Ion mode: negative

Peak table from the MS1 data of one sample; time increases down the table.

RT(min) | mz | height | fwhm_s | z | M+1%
4.82 | 813.299 | 1.4e1 | 5 | - | -
4.83 | 650.180 | 5.9e1 | 9 | - | -
4.83 | 523.214 | 2.5e1 | 3 | - | -
4.84 | 415.193 | 4.6e1 | 3 | - | -
4.84 | 1375.325 | 2.4e1 | 6 | - | -
4.85 | 492.098 | 2.0e1 | 6 | - | -
4.85 | 914.355 | 1.5e1 | 4 | - | -
4.85 | 532.179 | 3.1e1 | 4 | - | -
4.86 | 565.188 | 8.1e1 | 3 | - | -
4.88 | 170.832 | 3.2e1 | 15 | - | -
4.88 | 806.015 | 2.2e1 | 6 | - | -
4.89 | 505.129 | 8.9e1 | 9 | - | -
4.89 | 180.076 | 7.6e1 | 2 | - | -
4.89 | 747.054 | 4.0e1 | 4 | - | -
4.89 | 480.000 | 3.9e1 | 3 | - | -
4.89 | 1806.223 | 3.6e1 | 3 | - | -
4.89 | 595.134 | 3.5e1 | 6 | - | -
4.89 | 395.973 | 3.3e1 | 3 | - | -
4.89 | 1111.124 | 2.1e1 | 6 | - | -
4.90 | 178.062 | 9.4e1 | 9 | - | -
4.90 | 747.196 | 9.3e1 | 3 | - | -
4.90 | 396.970 | 9.2e1 | 7 | 1 | 26
4.90 | 1074.160 | 9.2e1 | 4 | - | -
4.90 | 1057.189 | 8.5e1 | 4 | - | -
4.90 | 223.294 | 7.5e1 | 2 | - | -
4.90 | 682.155 | 4.8e1 | 3 | - | -
4.90 | 1081.145 | 4.2e1 | 5 | - | -
4.90 | 803.093 | 4.2e1 | 3 | - | -
4.90 | 121.027 | 2.9e1 | 3 | - | -
4.90 | 809.064 | 1.7e1 | 3 | - | -
4.90 | 574.822 | 1.3e1 | 4 | - | -
4.90 | 134.020 | 9.0e1 | 9 | - | -
4.90 | 371.063 | 8.8e1 | 3 | - | -
4.90 | 1041.193 | 6.6e1 | 4 | 1 | 83
4.90 | 203.072 | 5.5e1 | 7 | - | -
4.90 | 207.027 | 5.0e1 | 5 | - | -
4.90 | 135.042 | 4.1e1 | 2 | - | -
4.90 | 1412.235 | 3.8e1 | 3 | - | -
4.90 | 226.076 | 3.8e1 | 4 | - | -
4.90 | 777.071 | 3.7e1 | 6 | - | -
4.90 | 153.058 | 3.6e1 | 5 | - | -
4.90 | 442.958 | 3.4e1 | 5 | - | -
4.90 | 1059.177 | 3.3e1 | 3 | - | -
4.90 | 534.178 | 2.4e1 | 5 | - | -
4.90 | 1148.395 | 2.4e1 | 4 | - | -
4.90 | 1080.140 | 2.2e1 | 4 | - | -
4.90 | 947.320 | 1.3e1 | 4 | - | -
4.91 | 745.061 | 9.4e1 | 5 | 1 | 51
4.91 | 1355.281 | 9.1e1 | 3 | 1 | 65
4.91 | 239.058 | 7.5e1 | 3 | - | -
4.91 | 437.977 | 6.3e1 | 5 | - | -
4.91 | 238.049 | 5.9e1 | 4 | - | -
4.91 | 699.110 | 5.7e1 | 6 | 1 | 44
4.91 | 696.163 | 5.4e1 | 5 | - | -
4.91 | 1466.149 | 5.2e1 | 3 | - | -
4.91 | 433.111 | 4.9e1 | 3 | - | -
4.91 | 764.052 | 4.1e1 | 5 | - | -
4.91 | 153.054 | 3.6e1 | 7 | - | -
4.91 | 778.066 | 3.0e1 | 3 | - | -
4.91 | 765.067 | 2.9e1 | 3 | - | -
4.91 | 463.131 | 2.6e1 | 4 | - | -
4.91 | 750.123 | 2.1e1 | 4 | - | -
4.91 | 358.141 | 2.0e1 | 4 | - | -
4.91 | 1108.119 | 1.3e1 | 5 | - | -
4.92 | 178.065 | 9.4e1 | 4 | - | -
4.92 | 342.107 | 8.4e1 | 7 | 1 | 28
4.92 | 447.121 | 7.6e1 | 5 | - | -
4.92 | 739.056 | 6.2e1 | 8 | - | -
4.92 | 579.142 | 3.5e1 | 4 | - | -
4.92 | 726.072 | 2.3e1 | 5 | - | -
4.92 | 628.246 | 2.1e1 | 3 | - | -
4.92 | 620.161 | 1.8e1 | 5 | - | -
4.92 | 724.115 | 1.7e1 | 6 | - | -
4.92 | 576.825 | 1.4e1 | 4 | - | -
4.93 | 768.035 | 9.0e1 | 10 | 1 | 41
4.93 | 824.285 | 3.4e1 | 3 | - | -
4.93 | 770.050 | 3.2e1 | 5 | - | -
4.93 | 455.029 | 3.0e1 | 4 | - | -
4.93 | 457.981 | 2.7e1 | 4 | - | -
4.93 | 398.975 | 2.6e1 | 4 | - | -
4.93 | 115.917 | 1.7e1 | 3 | - | -
4.94 | 823.302 | 6.0e1 | 5 | - | -
4.94 | 464.947 | 4.6e1 | 5 | - | -
4.94 | 819.238 | 3.8e1 | 8 | - | -
4.94 | 710.115 | 2.1e1 | 4 | - | -
4.94 | 762.051 | 1.3e1 | 3 | - | -
4.95 | 351.155 | 8.5e1 | 3 | - | -
4.95 | 467.165 | 7.7e1 | 4 | - | -
4.95 | 577.151 | 7.4e1 | 4 | - | -
4.95 | 766.030 | 4.1e1 | 10 | - | -
4.95 | 549.124 | 2.9e1 | 4 | - | -
4.95 | 776.041 | 2.1e1 | 4 | - | -
4.95 | 489.952 | 1.7e1 | 5 | - | -
4.95 | 774.074 | 1.0e1 | 5 | - | -
4.96 | 307.167 | 4.5e1 | 3 | - | -
4.96 | 780.052 | 2.9e1 | 7 | - | -
4.96 | 860.177 | 1.4e1 | 4 | - | -
4.96 | 478.084 | 3.1e1 | 3 | - | -
4.97 | 699.123 | 4.2e1 | 7 | - | -
4.97 | 715.077 | 3.1e1 | 5 | - | -
4.97 | 466.938 | 2.5e1 | 4 | - | -
4.97 | 1096.095 | 2.4e1 | 5 | 1 | 92
4.97 | 619.048 | 1.9e1 | 9 | - | -
4.97 | 397.977 | 1.2e1 | 4 | - | -
4.98 | 1126.065 | 7.0e1 | 4 | 1 | 74
4.98 | 421.994 | 6.4e1 | 10 | - | -
4.98 | 338.062 | 6.2e1 | 4 | - | -
4.98 | 1073.156 | 6.1e1 | 4 | - | -
4.98 | 633.190 | 5.6e1 | 4 | - | -
4.98 | 740.070 | 5.0e1 | 6 | - | -
4.98 | 437.967 | 4.5e1 | 4 | - | -
4.98 | 748.053 | 3.6e1 | 5 | - | -
4.98 | 143.953 | 3.5e1 | 4 | - | -
4.98 | 785.983 | 3.3e1 | 5 | - | -
4.98 | 433.109 | 3.0e1 | 4 | - | -
4.98 | 172.834 | 2.9e1 | 10 | - | -
4.98 | 166.063 | 2.7e1 | 3 | - | -
4.98 | 778.048 | 2.2e1 | 3 | - | -
4.98 | 115.922 | 1.5e1 | 11 | - | -
4.98 | 672.226 | 1.2e1 | 4 | - | -
4.99 | 716.055 | 4.7e1 | 8 | - | -
4.99 | 579.126 | 2.5e1 | 3 | - | -
4.99 | 926.161 | 2.4e1 | 6 | - | -
4.99 | 135.041 | 2.1e1 | 4 | - | -
4.99 | 121.028 | 1.7e1 | 4 | - | -
4.99 | 750.047 | 1.4e1 | 5 | - | -
5.00 | 499.913 | 5.4e1 | 7 | - | -
5.00 | 563.139 | 5.4e1 | 5 | - | -
5.00 | 617.050 | 4.8e1 | 6 | - | -
5.00 | 341.101 | 3.5e1 | 5 | - | -
5.00 | 116.006 | 3.0e1 | 4 | - | -
5.00 | 135.015 | 2.5e1 | 4 | - | -
5.00 | 168.837 | 2.0e1 | 7 | - | -
5.01 | 483.999 | 5.1e1 | 4 | - | -
5.01 | 803.020 | 4.1e1 | 4 | - | -
5.01 | 349.001 | 2.8e1 | 5 | - | -
5.01 | 147.044 | 2.6e1 | 3 | - | -
5.01 | 221.898 | 1.6e1 | 4 | - | -
5.01 | 712.150 | 2.2e1 | 2 | - | -
5.01 | 153.051 | 1.2e1 | 4 | - | -
5.02 | 729.242 | 3.7e1 | 5 | - | -
5.02 | 1179.288 | 3.0e1 | 5 | - | -
5.02 | 759.281 | 2.8e1 | 4 | - | -
5.03 | 469.209 | 4.4e1 | 4 | - | -
5.03 | 589.215 | 1.2e1 | 5 | - | -
5.04 | 557.230 | 2.1e1 | 5 | - | -
5.05 | 137.011 | 3.8e1 | 14 | - | -
5.05 | 755.217 | 1.3e1 | 4 | - | -
5.06 | 349.183 | 1.2e1 | 4 | - | -
5.07 | 753.216 | 5.8e1 | 6 | - | -
5.07 | 767.035 | 1.4e1 | 5 | - | -
5.07 | 847.244 | 1.2e1 | 3 | - | -
5.08 | 193.051 | 1.8e1 | 6 | - | -
5.08 | 811.298 | 1.3e1 | 4 | - | -
5.08 | 708.106 | 1.3e1 | 7 | - | -
5.09 | 389.123 | 5.9e1 | 6 | 1 | 30
5.09 | 808.291 | 2.2e1 | 3 | - | -
5.11 | 119.049 | 6.1e1 | 4 | - | -
5.12 | 591.171 | 5.1e1 | 6 | - | -
5.12 | 675.291 | 2.8e1 | 3 | - | -
5.12 | 168.839 | 1.7e1 | 7 | - | -
5.12 | 562.142 | 1.4e1 | 3 | - | -
5.12 | 409.184 | 6.9e1 | 5 | - | -
5.12 | 420.040 | 2.5e1 | 3 | - | -
5.12 | 222.053 | 2.4e1 | 4 | - | -
5.12 | 974.288 | 1.7e1 | 3 | - | -
5.13 | 427.194 | 8.9e1 | 4 | - | -
5.13 | 656.104 | 5.3e1 | 4 | - | -
5.13 | 137.008 | 3.7e1 | 5 | - | -
5.13 | 401.117 | 2.9e1 | 4 | - | -
5.13 | 680.132 | 2.2e1 | 4 | - | -
5.13 | 797.309 | 2.1e1 | 4 | - | -
5.13 | 446.112 | 1.1e1 | 5 | - | -
5.14 | 611.109 | 4.9e1 | 3 | - | -
5.14 | 415.199 | 4.2e1 | 4 | - | -
5.14 | 514.116 | 3.9e1 | 6 | - | -
5.14 | 532.091 | 2.0e1 | 5 | - | -
5.15 | 257.132 | 3.8e1 | 4 | - | -
5.15 | 657.102 | 3.8e1 | 4 | - | -
5.15 | 665.127 | 1.8e1 | 5 | - | -
5.17 | 450.088 | 7.4e1 | 5 | - | -
5.17 | 723.131 | 2.1e1 | 4 | - | -
5.17 | 837.302 | 1.8e1 | 6 | - | -
5.18 | 161.042 | 2.1e1 | 5 | - | -
5.18 | 730.044 | 5.0e1 | 6 | - | -
5.18 | 447.190 | 2.2e1 | 9 | - | -
5.18 | 447.036 | 1.2e1 | 4 | - | -
5.19 | 341.106 | 2.1e1 | 5 | - | -
5.19 | 577.154 | 2.1e1 | 6 | - | -
5.20 | 353.099 | 5.5e1 | 3 | - | -
5.20 | 535.309 | 4.6e1 | 8 | - | -
5.20 | 570.118 | 2.1e1 | 4 | - | -
5.21 | 102.949 | 1.9e1 | 13 | - | -
5.22 | 678.143 | 7.5e1 | 5 | 1 | 55
5.22 | 427.108 | 7.0e1 | 3 | - | -
5.22 | 761.276 | 1.7e1 | 4 | - | -
5.22 | 901.276 | 1.3e1 | 3 | - | -
5.22 | 119.051 | 1.2e1 | 3 | - | -
5.22 | 751.193 | 1.1e1 | 4 | 2 | 75
5.23 | 517.140 | 2.0e1 | 4 | - | -
5.23 | 995.361 | 1.5e1 | 3 | - | -
5.23 | 775.256 | 2.4e1 | 5 | - | -
5.24 | 121.028 | 6.5e1 | 4 | - | -
5.25 | 753.048 | 6.5e1 | 3 | - | -
5.25 | 1141.248 | 3.5e1 | 5 | - | -
5.25 | 183.017 | 1.3e1 | 7 | - | -
5.25 | 115.922 | 1.2e1 | 7 | - | -
5.26 | 361.905 | 4.8e1 | 3 | - | -
5.26 | 557.015 | 4.0e1 | 5 | - | -
5.26 | 1270.402 | 3.9e1 | 3 | - | -
5.26 | 928.192 | 2.8e1 | 5 | 1 | 39
5.26 | 401.117 | 1.9e1 | 7 | - | -
5.27 | 462.600 | 6.6e1 | 4 | - | -
5.27 | 807.301 | 6.3e1 | 6 | - | -
5.27 | 462.736 | 6.3e1 | 2 | - | -
5.27 | 599.954 | 4.2e1 | 5 | - | -
5.27 | 559.990 | 3.9e1 | 4 | - | -
5.27 | 994.104 | 3.3e1 | 3 | - | -
5.27 | 1098.316 | 2.9e1 | 4 | - | -
5.27 | 941.193 | 2.9e1 | 4 | - | -
5.27 | 1444.221 | 2.8e1 | 3 | - | -
5.27 | 170.835 | 2.8e1 | 11 | - | -
5.27 | 601.961 | 2.5e1 | 4 | - | -
5.27 | 974.088 | 1.2e1 | 3 | - | -
5.27 | 687.958 | 1.1e1 | 5 | - | -
5.28 | 563.006 | 6.3e1 | 4 | - | -
5.28 | 515.006 | 6.1e1 | 4 | - | -
5.28 | 414.085 | 4.3e1 | 4 | - | -
5.28 | 595.958 | 3.9e1 | 5 | - | -
5.28 | 845.225 | 3.5e1 | 3 | - | -
5.28 | 983.092 | 2.9e1 | 3 | - | -
5.28 | 550.987 | 2.8e1 | 6 | - | -
5.28 | 520.015 | 2.8e1 | 5 | - | -
5.28 | 152.894 | 2.4e1 | 4 | - | -
5.28 | 226.878 | 1.9e1 | 4 | - | -
5.28 | 1025.076 | 1.7e1 | 3 | - | -
5.28 | 519.033 | 1.6e1 | 4 | - | -
5.28 | 174.831 | 1.4e1 | 7 | - | -
5.28 | 517.019 | 1.3e1 | 4 | - | -
5.29 | 980.104 | 8.2e1 | 4 | - | -
5.29 | 981.128 | 6.5e1 | 4 | - | -
5.29 | 763.300 | 3.4e1 | 4 | - | -
5.29 | 764.261 | 1.8e1 | 5 | - | -
5.29 | 168.838 | 1.3e1 | 8 | - | -
5.30 | 532.065 | 6.5e1 | 3 | - | -
5.30 | 414.091 | 3.2e1 | 5 | - | -
5.30 | 559.007 | 3.1e1 | 3 | - | -
5.30 | 482.079 | 2.7e1 | 7 | - | -
5.31 | 385.147 | 3.8e1 | 3 | - | -
5.31 | 753.217 | 3.2e1 | 7 | - | -
5.31 | 577.002 | 2.4e1 | 6 | - | -
5.32 | 746.301 | 3.5e1 | 5 | - | -
5.33 | 137.009 | 4.3e1 | 22 | - | -
5.33 | 447.130 | 1.3e1 | 4 | - | -
5.34 | 856.329 | 2.9e1 | 7 | - | -
5.34 | 875.263 | 5.0e1 | 5 | - | -
5.34 | 797.285 | 4.1e1 | 5 | - | -
5.35 | 793.336 | 3.2e1 | 5 | - | -
5.35 | 170.831 | 2.3e1 | 3 | - | -
5.35 | 115.919 | 1.2e1 | 5 | - | -
5.36 | 759.251 | 5.7e1 | 5 | 1 | 35
5.36 | 558.225 | 5.1e1 | 6 | - | -
5.36 | 901.268 | 3.0e1 | 5 | - | -
5.37 | 890.248 | 2.5e1 | 4 | - | -
5.38 | 469.178 | 4.2e1 | 2 | - | -
5.38 | 638.168 | 2.3e1 | 5 | - | -
5.38 | 841.313 | 1.1e1 | 4 | - | -
5.39 | 427.092 | 2.7e1 | 3 | - | -
5.39 | 420.045 | 2.4e1 | 7 | - | -
5.39 | 103.917 | 1.2e1 | 4 | - | -
5.40 | 757.226 | 7.3e1 | 3 | - | -
5.40 | 427.184 | 4.8e1 | 5 | - | -
5.40 | 779.311 | 2.6e1 | 3 | - | -
5.40 | 401.121 | 1.8e1 | 3 | - | -
5.40 | 704.257 | 3.5e1 | 4 | - | -
5.40 | 763.286 | 1.7e1 | 4 | - | -
5.40 | 700.278 | 1.4e1 | 3 | - | -
5.40 | 809.286 | 1.3e1 | 6 | - | -
5.40 | 554.070 | 1.2e1 | 5 | - | -
5.41 | 179.107 | 4.2e1 | 6 | - | -
5.41 | 599.083 | 2.1e1 | 6 | - | -
5.41 | 809.012 | 1.5e1 | 4 | - | -
5.41 | 101.025 | 1.3e1 | 4 | - | -
5.42 | 469.197 | 5.6e1 | 3 | - | -
5.42 | 1237.260 | 5.0e1 | 2 | - | -
5.42 | 613.149 | 4.6e1 | 4 | - | -
5.42 | 295.083 | 2.0e1 | 4 | - | -
5.42 | 733.093 | 2.0e1 | 4 | - | -
5.42 | 702.076 | 1.4e1 | 3 | - | -
5.43 | 695.092 | 3.1e1 | 6 | - | -
5.43 | 161.045 | 2.1e1 | 3 | - | -
5.43 | 172.828 | 2.1e1 | 8 | - | -
5.43 | 709.107 | 1.6e1 | 3 | - | -
5.43 | 247.058 | 1.5e1 | 4 | - | -
5.44 | 573.160 | 6.4e1 | 6 | - | -
5.44 | 699.098 | 4.9e1 | 3 | - | -
5.44 | 679.146 | 3.1e1 | 5 | - | -
5.44 | 682.067 | 2.7e1 | 3 | - | -
5.44 | 639.154 | 2.4e1 | 4 | - | -
5.44 | 728.045 | 2.0e1 | 5 | - | -
5.44 | 762.025 | 1.6e1 | 6 | - | -
5.44 | 661.241 | 1.5e1 | 4 | - | -
5.44 | 183.015 | 1.5e1 | 4 | - | -
5.44 | 621.138 | 1.2e1 | 4 | - | -
5.45 | 349.093 | 4.1e1 | 5 | - | -
5.45 | 277.070 | 2.4e1 | 5 | - | -
5.45 | 853.029 | 2.0e1 | 4 | - | -
5.45 | 1239.246 | 1.5e1 | 3 | - | -
5.45 | 681.367 | 6.7e1 | 4 | - | -
5.45 | 689.079 | 5.5e1 | 3 | - | -
5.45 | 681.065 | 3.7e1 | 3 | - | -
5.45 | 683.071 | 3.3e1 | 4 | - | -
5.45 | 701.119 | 2.3e1 | 4 | - | -
5.45 | 955.368 | 1.4e1 | 4 | - | -
5.46 | 427.103 | 2.8e1 | 4 | - | -
5.46 | 709.092 | 1.6e1 | 4 | - | -
5.46 | 754.018 | 1.4e1 | 4 | - | -
5.46 | 656.151 | 1.3e1 | 6 | - | -
5.47 | 837.310 | 2.5e1 | 5 | - | -
5.47 | 517.142 | 1.1e1 | 7 | - | -
5.48 | 170.838 | 2.8e1 | 5 | - | -
5.48 | 577.325 | 1.6e1 | 7 | - | -
5.49 | 660.268 | 2.6e1 | 4 | - | -
5.50 | 677.131 | 7.4e1 | 10 | - | -
5.50 | 759.243 | 3.5e1 | 5 | - | -
5.52 | 536.306 | 2.1e1 | 5 | - | -
5.52 | 735.268 | 1.2e1 | 5 | - | -
5.53 | 535.308 | 6.1e1 | 12 | 1 | 33
5.53 | 841.308 | 1.4e1 | 6 | 1 | 64
5.54 | 168.840 | 1.7e1 | 6 | - | -
5.54 | 788.244 | 1.4e1 | 5 | - | -
5.55 | 853.305 | 2.3e1 | 3 | - | -
5.55 | 868.291 | 1.7e1 | 5 | - | -
5.55 | 115.923 | 1.5e1 | 11 | - | -
5.55 | 401.122 | 1.4e1 | 4 | - | -
5.55 | 807.304 | 1.2e1 | 4 | - | -
5.55 | 809.290 | 1.1e1 | 5 | - | -
5.56 | 535.313 | 5.8e1 | 4 | - | -
5.56 | 510.099 | 3.1e1 | 4 | - | -
5.56 | 851.295 | 2.2e1 | 7 | - | -
5.56 | 731.036 | 1.2e1 | 4 | - | -
5.56 | 134.870 | 1.1e1 | 4 | - | -
5.57 | 492.082 | 1.6e1 | 6 | - | -
5.57 | 174.834 | 1.4e1 | 7 | - | -
5.58 | 681.364 | 2.9e1 | 4 | - | -
5.59 | 490.089 | 5.8e1 | 3 | - | -
5.59 | 577.138 | 1.7e1 | 4 | - | -
5.61 | 757.237 | 7.9e1 | 5 | - | -
5.61 | 759.247 | 1.5e1 | 6 | - | -
5.61 | 103.916 | 1.4e1 | 5 | - | -
5.61 | 183.016 | 1.3e1 | 9 | - | -
5.63 | 168.837 | 1.8e1 | 4 | - | -
5.63 | 559.309 | 1.2e1 | 6 | - | -
5.63 | 162.985 | 1.2e1 | 6 | - | -
5.64 | 621.344 | 2.9e1 | 7 | - | -
5.64 | 103.921 | 1.2e1 | 6 | - | -
5.64 | 774.124 | 1.1e1 | 7 | - | -
5.65 | 225.113 | 9.1e1 | 5 | - | -
5.65 | 678.132 | 2.0e1 | 6 | - | -
5.65 | 487.086 | 1.6e1 | 5 | - | -
5.66 | 519.307 | 1.8e1 | 4 | - | -
5.67 | 523.345 | 4.6e1 | 4 | - | -
5.67 | 486.085 | 3.1e1 | 4 | - | -
5.67 | 723.380 | 2.3e1 | 7 | - | -
5.68 | 181.122 | 4.1e1 | 5 | - | -
5.68 | 577.335 | 2.1e1 | 5 | - | -
5.68 | 117.928 | 1.3e1 | 5 | - | -
5.70 | 583.240 | 1.1e1 | 6 | - | -
5.71 | 492.103 | 8.2e1 | 4 | - | -
5.72 | 775.315 | 7.5e1 | 6 | 1 | 52
5.72 | 427.159 | 5.5e1 | 9 | - | -
5.72 | 112.985 | 3.5e1 | 4 | - | -
5.72 | 172.829 | 2.0e1 | 7 | - | -
5.72 | 420.047 | 1.6e1 | 6 | - | -
5.72 | 663.270 | 1.3e1 | 3 | - | -
5.72 | 779.301 | 3.8e1 | 6 | - | -
5.72 | 102.950 | 2.4e1 | 18 | - | -
5.72 | 657.104 | 2.0e1 | 6 | - | -
5.72 | 522.333 | 1.7e1 | 4 | - | -
5.72 | 730.034 | 1.4e1 | 5 | - | -
5.73 | 462.093 | 6.9e1 | 6 | - | -
5.73 | 587.166 | 5.5e1 | 6 | - | -
5.73 | 627.139 | 1.3e1 | 2 | - | -
5.74 | 554.110 | 3.1e1 | 3 | - | -
5.74 | 115.921 | 1.9e1 | 12 | - | -
5.74 | 577.144 | 1.7e1 | 4 | - | -
5.74 | 183.014 | 1.6e1 | 9 | - | -
5.75 | 385.140 | 2.8e1 | 3 | - | -
5.75 | 619.304 | 2.6e1 | 4 | - | -
5.76 | 763.312 | 5.5e1 | 4 | - | -
5.76 | 690.097 | 3.2e1 | 10 | - | -
5.76 | 840.295 | 2.3e1 | 5 | - | -
5.76 | 656.112 | 2.0e1 | 4 | - | -
5.76 | 577.128 | 1.4e1 | 5 | - | -
5.77 | 745.302 | 4.2e1 | 5 | - | -
5.77 | 677.132 | 4.2e1 | 10 | - | -
5.77 | 795.291 | 2.3e1 | 5 | - | -
5.77 | 860.229 | 1.8e1 | 5 | - | -
5.77 | 519.308 | 1.5e1 | 7 | - | -
5.77 | 133.015 | 1.1e1 | 4 | - | -
